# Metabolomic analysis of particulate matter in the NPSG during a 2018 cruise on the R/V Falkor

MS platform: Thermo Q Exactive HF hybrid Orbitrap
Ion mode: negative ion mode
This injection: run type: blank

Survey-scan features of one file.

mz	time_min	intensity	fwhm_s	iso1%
173.045	13.70	2.0e5	6	-
111.019	13.70	1.9e5	10	-
119.024	13.70	1.6e5	5	-
64.000	13.70	1.1e5	10	-
94.913	13.70	1.0e5	11	-
150.959	13.72	1.2e5	15	-
140.965	13.73	3.5e5	211	-
367.037	13.73	1.6e5	15	-
149.008	13.73	1.5e5	10	-
249.970	13.73	1.4e5	28	-
60.979	13.73	1.2e5	5	-
215.074	13.75	1.2e5	15	-
277.130	13.75	9.3e4	5	-
60.870	13.78	5.4e5	6	-
81.045	13.78	3.4e5	10	-
171.991	13.79	6.4e5	5	-
210.908	13.79	2.9e5	5	-
337.906	13.81	4.3e5	86	-
338.830	13.81	3.1e5	4	-
436.798	13.82	3.6e5	6	-
60.957	13.84	3.6e5	21	-
140.976	13.85	7.3e5	15	-
60.870	13.85	4.9e5	9	-
95.983	13.87	5.4e5	14	-
227.332	13.87	5.2e5	31	-
60.947	13.87	4.1e5	27	-
61.036	13.88	3.3e5	14	-
60.974	13.88	2.0e5	13	-
61.010	13.88	1.8e5	19	-
100.959	13.90	4.8e5	22	-
627.791	13.90	2.1e5	7	-
510.799	13.91	8.0e5	22	-
527.826	13.91	4.0e5	11	-
390.863	13.93	2.7e5	9	-
414.829	13.94	8.0e5	17	-
96.870	13.94	5.9e5	17	-
198.927	13.94	4.5e5	25	-
61.027	13.94	3.2e5	27	-
434.801	13.96	7.1e5	38	-
625.794	13.96	7.0e5	10	-
95.951	13.96	6.4e5	12	-
548.746	13.96	5.1e5	16	-
107.944	13.97	6.7e5	14	-
428.810	13.97	6.0e5	5	-
434.815	13.97	5.8e5	29	-
178.912	13.97	4.0e5	14	-
218.905	13.97	3.9e5	24	-
80.964	13.97	3.9e5	26	-
435.801	13.97	3.8e5	10	-
81.952	13.99	5.4e5	23	-
227.335	13.99	5.3e5	16	-
195.931	14.02	6.1e5	26	-
96.995	14.02	3.6e5	9	-
550.744	14.02	1.9e5	9	-
642.821	14.03	5.0e5	15	-
61.036	14.03	2.7e5	18	-
97.030	14.06	5.3e5	18	-
97.047	14.06	4.3e5	22	-
96.908	14.06	3.9e5	10	-
535.767	14.06	2.4e5	10	-
96.889	14.09	3.6e5	13	-
436.798	14.09	3.5e5	18	-
337.835	14.09	2.0e5	6	-
132.056	14.12	7.1e5	5	-
198.919	14.14	5.0e5	22	-
435.802	14.15	3.8e5	5	-
97.009	14.15	3.8e5	17	-
60.957	14.17	2.3e5	14	-
91.021	14.21	2.1e5	25	-
73.028	14.24	2.3e5	6	-
115.075	14.26	3.7e5	20	-
87.008	14.26	2.3e5	26	-
96.714	14.27	7.1e5	10	-
255.233	14.27	2.4e5	49	-
220.890	14.29	2.9e5	7	-
61.017	14.30	4.1e5	17	-
96.977	14.32	7.8e5	18	-
60.967	14.32	2.3e5	18	-
337.835	14.32	1.8e5	10	-
272.855	14.33	2.3e5	27	-
238.879	14.33	2.2e5	20	-
130.040	14.35	6.0e5	5	-
256.877	14.35	5.6e5	24	30
131.035	14.35	4.5e5	5	-
171.067	14.35	3.2e5	6	-
105.045	14.37	4.4e5	13	-
107.024	14.37	3.6e5	14	-
96.977	14.38	6.2e5	7	-
76.969	14.38	2.5e5	26	-
352.812	14.38	2.0e5	15	-
61.009	14.38	1.6e5	19	-
338.831	14.40	3.7e5	22	-
60.957	14.40	3.0e5	23	-
336.846	14.40	2.3e5	23	-
96.870	14.40	2.0e5	12	-
143.107	14.41	1.9e5	27	-
339.905	14.43	2.0e5	29	-
73.028	14.43	1.7e5	40	-
115.039	14.43	1.3e5	7	-
220.179	14.44	2.1e5	6	-
